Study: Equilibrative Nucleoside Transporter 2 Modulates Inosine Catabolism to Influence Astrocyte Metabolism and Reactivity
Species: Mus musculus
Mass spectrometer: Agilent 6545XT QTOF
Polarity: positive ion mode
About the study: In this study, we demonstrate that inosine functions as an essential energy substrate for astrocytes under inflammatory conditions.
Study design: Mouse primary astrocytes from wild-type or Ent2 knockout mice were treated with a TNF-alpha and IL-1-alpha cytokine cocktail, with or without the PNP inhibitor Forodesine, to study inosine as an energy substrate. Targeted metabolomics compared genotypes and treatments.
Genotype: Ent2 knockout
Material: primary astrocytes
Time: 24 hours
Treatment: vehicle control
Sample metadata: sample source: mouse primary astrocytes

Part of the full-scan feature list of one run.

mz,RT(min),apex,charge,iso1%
173.078,1.30,1.3e4,-,-
119.038,1.30,1.1e4,-,-
402.072,1.30,1.1e4,1,14
77.017,1.30,6.6e3,-,-
108.044,1.30,6.6e3,1,14
82.065,1.30,5.5e3,-,-
81.045,1.30,2.6e3,-,-
102.012,1.30,2.5e3,-,-
163.043,1.30,1.6e3,-,-
117.023,1.31,3.8e4,1,2
130.159,1.31,7.7e3,1,6
82.053,1.31,4.2e3,-,-
75.001,1.31,2.5e3,-,-
229.010,1.32,2.3e4,1,6
111.055,1.32,1.8e4,1,5
175.053,1.37,2.5e3,-,-
226.180,1.38,8.1e3,-,-
266.172,1.38,3.7e3,1,16
174.076,1.38,2.3e3,-,-
181.109,1.43,5.0e3,1,12
386.084,1.44,2.8e4,1,11
346.035,1.46,1.1e4,1,11
81.045,1.46,5.8e3,-,-
257.971,1.46,3.3e3,1,13
167.093,1.47,1.1e5,1,5
314.993,1.47,1.3e4,1,11
368.016,1.47,4.8e3,1,15
139.097,1.47,4.2e3,-,-
283.950,1.47,2.2e3,-,-
118.086,1.49,2.8e3,-,-
122.071,1.49,1.7e3,-,-
300.968,1.52,1.6e3,-,-
132.012,1.53,3.0e4,-,-
284.995,1.53,2.6e3,-,-
150.112,1.54,2.0e4,-,-
150.055,1.59,2.7e3,1,12
84.045,1.62,1.6e3,-,-
108.044,1.63,2.8e3,-,-
125.071,1.64,1.8e4,1,6
82.065,1.64,2.3e3,-,-
143.082,1.64,2.3e4,1,6
128.953,1.67,2.9e3,-,-
126.055,1.67,2.7e3,-,-
119.035,1.68,2.0e4,1,5
136.063,1.69,7.1e5,1,4
92.024,1.69,2.0e3,-,-
109.051,1.70,3.2e3,-,-
260.186,1.73,2.1e3,1,21
106.066,1.74,3.1e3,-,-
144.927,1.74,1.9e3,-,-
99.081,1.76,3.9e3,-,-
268.103,1.78,1.2e4,1,11
448.011,1.78,1.6e3,-,-
152.070,1.80,1.2e4,1,8
112.051,1.81,7.1e3,-,-
226.082,1.82,4.2e3,-,-
114.067,1.83,3.6e5,1,3
158.165,1.83,1.2e4,1,9
227.187,1.83,3.1e3,-,-
215.223,1.83,2.2e4,1,8
84.081,1.83,1.6e4,1,5
146.165,1.83,1.5e4,1,7
129.139,1.83,1.0e4,1,7
203.223,1.83,1.0e4,1,10
141.138,1.83,2.3e3,-,-
127.123,1.83,2.2e3,-,-
121.040,1.84,7.5e3,1,7
89.108,1.84,4.8e3,-,-
72.081,1.84,4.7e3,1,9
112.112,1.84,3.8e3,1,8
58.065,1.84,3.8e3,-,-
98.096,1.84,3.0e3,-,-
138.066,1.84,1.8e3,-,-
159.028,1.85,1.1e4,-,-
227.223,1.85,9.7e3,-,-
224.128,1.85,3.2e3,-,-
116.107,1.88,7.5e3,1,7
127.073,1.88,4.1e3,-,-
103.086,1.88,1.6e3,-,-
137.046,1.88,4.7e5,1,3
110.035,1.88,5.1e3,-,-
182.031,1.88,3.1e3,-,-
231.080,1.88,2.0e3,-,-
94.040,1.88,2.0e3,-,-
246.170,1.89,3.8e3,1,14
201.087,1.89,2.0e3,-,-
200.047,1.90,3.8e4,1,6
154.042,1.90,2.0e4,1,6
119.073,1.90,2.3e3,-,-
52.087,2.00,1.7e3,-,-
179.040,2.07,5.7e3,-,-
88.064,2.07,3.0e3,-,-
177.043,2.08,5.8e3,-,-
105.090,2.08,2.6e3,-,-
287.044,2.08,2.0e3,-,-
285.046,2.08,3.1e3,-,-
338.049,2.08,2.5e3,-,-
232.043,2.08,2.1e3,-,-
340.047,2.08,1.9e3,-,-
283.050,2.09,1.9e3,-,-
150.022,2.10,2.4e3,-,-
112.051,2.11,1.8e3,-,-
137.045,2.13,2.2e4,1,5
181.999,2.13,1.8e3,-,-
183.996,2.13,1.7e3,-,-
136.062,2.14,1.9e3,-,-
199.054,2.18,4.1e3,1,11
183.077,2.18,1.8e3,-,-
315.111,2.18,1.6e3,-,-
217.064,2.19,2.0e5,1,6
201.087,2.19,3.7e4,1,7
100.022,2.19,3.5e4,1,5
186.022,2.19,3.1e4,1,5
114.037,2.19,1.9e4,1,4
172.006,2.19,1.3e4,1,6
99.055,2.19,1.1e4,-,-
185.038,2.19,6.4e3,-,-
232.154,2.19,5.1e3,1,13
160.042,2.19,4.2e3,1,8
58.995,2.19,4.1e3,-,-
223.068,2.19,3.9e3,-,-
144.065,2.19,3.1e3,-,-
98.060,2.19,3.0e3,-,-
155.082,2.19,2.5e3,-,-
140.016,2.19,2.3e3,-,-
126.001,2.19,2.1e3,-,-
56.049,2.19,2.1e3,-,-
102.055,2.19,1.8e3,-,-
203.049,2.20,1.2e5,1,5
146.027,2.20,2.1e4,1,4
225.030,2.20,1.4e4,1,6
230.132,2.20,1.2e4,-,-
77.038,2.20,2.4e3,-,-
105.000,2.20,2.2e3,-,-
273.175,2.21,8.2e4,1,9
120.081,2.21,4.7e4,1,6
185.074,2.21,6.8e3,1,11
103.054,2.21,4.2e3,-,-
107.049,2.21,1.8e3,-,-
166.086,2.22,4.7e3,1,11
187.089,2.22,2.0e3,-,-
187.071,2.23,3.7e3,-,-
135.030,2.24,1.6e3,-,-
334.052,2.25,1.9e4,1,9
188.070,2.25,1.2e4,1,10
159.091,2.25,5.3e3,1,12
356.034,2.25,2.3e3,1,14
152.057,2.26,1.7e4,1,5
132.080,2.26,1.8e3,1,18
271.086,2.28,1.0e4,1,10
200.095,2.28,2.0e3,-,-
182.056,2.28,4.2e3,1,10
110.071,2.28,2.6e3,-,-
83.060,2.29,2.6e3,-,-
138.091,2.31,4.4e3,-,-
357.133,2.32,2.8e3,1,16
154.133,2.33,2.3e3,-,-
86.096,2.34,3.0e4,1,5
132.102,2.34,5.2e3,-,-
260.070,2.35,1.8e4,1,8
282.052,2.35,5.0e3,1,9
379.115,2.35,2.0e3,1,19
227.048,2.36,1.2e4,1,9
84.045,2.36,1.2e4,1,4
112.051,2.36,1.1e4,-,-
386.084,2.36,2.0e3,1,17
170.027,2.36,1.9e3,-,-
284.068,2.37,6.7e4,1,6
262.086,2.37,6.2e4,1,6
244.075,2.37,4.5e4,-,-
214.017,2.37,3.4e4,1,6
130.050,2.37,2.1e4,1,4
231.044,2.37,1.9e4,1,6
245.060,2.37,1.9e4,-,-
116.016,2.37,9.8e3,1,5
116.107,2.37,5.5e3,1,8
300.041,2.37,5.4e3,1,8
147.077,2.37,5.0e3,-,-
133.043,2.37,4.4e3,-,-
117.066,2.37,4.4e3,-,-
185.038,2.37,2.7e3,-,-
58.065,2.37,2.4e3,-,-
196.006,2.37,2.0e3,-,-
84.974,2.37,2.0e3,-,-
240.078,2.37,1.9e3,-,-
103.086,2.37,1.9e3,-,-
246.067,2.37,1.8e3,-,-
242.099,2.39,3.1e3,1,10
88.022,2.39,3.0e3,-,-
220.118,2.40,5.9e3,1,15
139.097,2.40,3.1e3,1,9
81.045,2.40,1.9e3,-,-
153.999,2.40,1.6e3,-,-
125.107,2.41,1.7e3,-,-
500.137,2.42,4.1e3,1,21
193.119,2.43,3.4e3,-,-
282.119,2.43,2.6e3,1,17
134.082,2.43,2.5e3,-,-
189.033,2.44,3.5e3,-,-
150.077,2.44,2.2e3,1,11
128.953,2.44,1.9e3,-,-
187.071,2.48,6.7e3,-,-
129.139,2.48,9.1e3,-,-
112.112,2.48,3.6e3,-,-
122.081,2.48,3.3e3,-,-
227.186,2.48,2.0e3,-,-
216.042,2.49,4.0e4,1,6
170.037,2.49,3.8e4,1,7
157.005,2.49,6.4e3,-,-
139.123,2.49,2.4e3,-,-
159.002,2.49,2.1e3,-,-
215.223,2.50,2.0e4,1,9
199.016,2.50,1.2e4,1,8
262.201,2.50,9.5e3,1,12
203.223,2.50,5.2e3,1,9
98.096,2.50,4.8e3,1,8
141.138,2.50,3.7e3,-,-
158.118,2.50,3.6e3,1,12
127.123,2.50,3.4e3,1,9
260.006,2.50,3.1e3,-,-
135.068,2.50,3.0e3,-,-
181.005,2.50,1.9e3,-,-
153.010,2.50,1.6e3,-,-
84.081,2.51,2.5e4,-,-
342.123,2.51,4.5e3,1,12
115.123,2.51,2.2e3,-,-
75.001,2.52,5.8e4,-,-
75.986,2.52,5.4e4,-,-
227.223,2.52,1.6e4,-,-
158.165,2.52,1.2e4,1,9
146.165,2.52,6.3e3,-,-
89.108,2.53,6.2e3,-,-
204.044,2.53,3.4e3,1,11
101.017,2.53,2.1e3,-,-
76.997,2.53,2.1e3,-,-
159.065,2.53,1.7e3,-,-
93.012,2.53,7.2e5,1,1
86.060,2.53,2.3e3,-,-
77.981,2.53,2.2e3,-,-
218.139,2.54,6.9e4,1,7
92.027,2.54,5.8e3,-,-
198.087,2.54,2.8e3,-,-
138.066,2.54,1.9e3,-,-
330.060,2.55,4.6e4,1,8
85.028,2.55,6.1e3,-,-
203.049,2.55,3.5e3,-,-
171.077,2.55,3.5e3,-,-
374.023,2.55,2.7e3,-,-
300.100,2.55,2.4e3,-,-
228.226,2.55,1.8e3,-,-
336.068,2.56,2.6e4,1,8
428.071,2.56,3.7e3,1,13
358.049,2.56,3.5e3,-,-
221.059,2.56,2.1e3,-,-
59.060,2.56,1.8e3,-,-
139.051,2.58,6.4e3,1,7
121.040,2.58,1.6e3,-,-
331.109,2.58,2.0e3,-,-
239.106,2.59,5.8e4,1,5
141.065,2.59,5.2e3,-,-
261.088,2.59,5.2e3,1,13
277.062,2.59,2.0e3,-,-
95.060,2.59,1.6e3,-,-
75.055,2.60,3.2e3,-,-
99.081,2.62,2.7e3,-,-
120.091,2.63,2.1e3,-,-
186.087,2.64,4.8e3,-,-
144.102,2.64,2.4e3,-,-
342.195,2.64,1.6e3,-,-
104.071,2.65,1.8e3,-,-
178.086,2.65,1.6e3,-,-
111.091,2.66,4.9e3,1,7
204.116,2.67,2.0e4,1,7
187.090,2.67,6.0e3,1,9
156.048,2.67,4.8e3,1,8
173.074,2.67,4.8e3,-,-
170.129,2.67,3.4e3,-,-
89.042,2.67,2.6e3,-,-
118.087,2.68,8.3e5,1,4
260.069,2.68,4.1e3,-,-
224.128,2.68,4.0e3,-,-
114.103,2.68,1.6e3,-,-
273.174,2.71,1.7e4,1,11
90.091,2.73,8.4e3,1,6
136.075,2.73,5.0e3,1,12
200.095,2.73,3.0e3,-,-
165.054,2.74,3.1e3,1,15
251.037,2.74,2.7e3,-,-
773.075,2.74,2.1e3,1,18
123.044,2.74,1.6e3,-,-
130.050,2.75,5.8e3,-,-
182.081,2.75,2.5e3,-,-
523.046,2.75,2.3e3,1,18
84.045,2.75,2.3e3,-,-
97.076,2.75,2.2e3,-,-
74.096,2.76,9.9e3,-,-
211.069,2.76,2.6e3,-,-
129.102,2.76,2.4e3,-,-
103.086,2.76,1.8e3,-,-
92.027,2.78,5.5e3,-,-
138.055,2.78,5.0e3,-,-
262.165,2.79,1.2e4,1,12
99.092,2.79,2.6e3,-,-
72.081,2.81,9.1e3,1,9
276.138,2.81,2.9e3,1,13
215.223,2.82,1.5e4,1,11
129.139,2.82,6.6e3,1,8
146.165,2.82,6.6e3,-,-
229.155,2.82,3.2e3,1,12
112.112,2.82,2.7e3,-,-
204.123,2.83,3.2e4,1,7
170.129,2.83,5.1e3,-,-
85.028,2.83,4.9e3,-,-
203.223,2.83,3.4e3,-,-
241.154,2.83,2.2e3,-,-
59.060,2.83,2.1e3,-,-
106.087,2.83,2.2e3,-,-
147.118,2.85,3.1e3,-,-
104.108,2.86,7.6e6,1,5
60.081,2.86,7.7e3,-,-
88.076,2.88,4.4e3,-,-
148.114,2.90,1.5e4,-,-
106.087,2.90,2.7e3,-,-
169.985,2.91,5.8e3,-,-
136.075,2.93,2.5e3,-,-
85.028,2.94,8.8e3,1,6
118.086,2.94,6.4e3,-,-
204.123,2.95,7.3e4,1,6
200.095,2.95,1.7e3,-,-
72.081,2.96,1.3e4,1,10
227.187,2.97,1.6e3,-,-
141.065,2.98,1.9e3,-,-
239.106,3.00,1.1e4,1,7
120.102,3.00,1.9e3,-,-
261.088,3.01,4.2e3,1,9
277.062,3.01,2.2e3,-,-
148.004,3.04,6.8e3,-,-
773.076,3.04,6.3e3,1,14
126.022,3.05,1.5e5,1,2
251.037,3.05,1.1e4,1,5
108.012,3.05,4.2e3,-,-
501.065,3.05,3.9e3,1,9
626.078,3.05,2.3e3,1,16
523.046,3.06,3.7e3,1,13
398.032,3.07,1.9e3,-,-
114.092,3.08,2.2e3,-,-
200.175,3.09,8.9e3,1,11
157.134,3.09,5.7e3,1,11
143.117,3.09,2.1e3,-,-
260.069,3.09,1.8e3,-,-
169.985,3.10,5.2e3,-,-
111.091,3.10,3.1e3,-,-
137.071,3.11,9.0e4,1,6
94.065,3.12,3.6e3,-,-
138.091,3.12,3.5e3,1,11
139.123,3.12,2.6e3,-,-
98.975,3.13,6.3e3,-,-
70.065,3.13,4.9e3,-,-
116.071,3.14,8.6e4,1,4
130.142,3.14,1.9e3,-,-
224.128,3.15,4.9e3,-,-
115.123,3.15,3.3e3,-,-
83.060,3.16,1.9e3,-,-
227.223,3.17,2.2e4,1,10
89.108,3.17,1.0e4,-,-
85.085,3.17,2.1e3,-,-
84.045,3.17,3.1e3,-,-
128.953,3.17,2.6e3,-,-
130.050,3.18,7.4e3,1,6
211.069,3.18,2.0e3,-,-
194.102,3.18,1.8e3,-,-
116.107,3.19,3.2e3,-,-
98.096,3.20,7.7e3,-,-
97.076,3.20,1.7e3,-,-
290.128,3.21,1.0e4,1,10
176.092,3.21,5.8e3,1,8
99.081,3.22,1.8e3,-,-
158.165,3.22,2.2e4,1,9
81.045,3.22,2.4e3,-,-
144.927,3.22,2.1e3,-,-
215.223,3.23,6.4e4,1,7
84.081,3.23,5.1e4,-,-
129.139,3.23,3.3e4,-,-
146.165,3.23,3.2e4,1,6
127.123,3.23,7.4e3,1,8
141.138,3.23,6.8e3,1,11
203.223,3.24,1.8e4,1,7
112.112,3.24,1.2e4,1,9
160.901,3.24,4.2e3,-,-
257.197,3.24,3.9e3,-,-
314.787,3.26,4.1e3,-,-
370.753,3.26,2.9e3,-,-
452.699,3.26,1.8e3,-,-
412.764,3.27,1.9e3,-,-
176.876,3.27,1.3e5,1,1
96.928,3.27,2.3e3,-,-
330.818,3.27,1.9e3,-,-
94.930,3.28,1.8e4,-,-
290.883,3.28,3.3e3,-,-
526.772,3.28,2.0e3,-,-
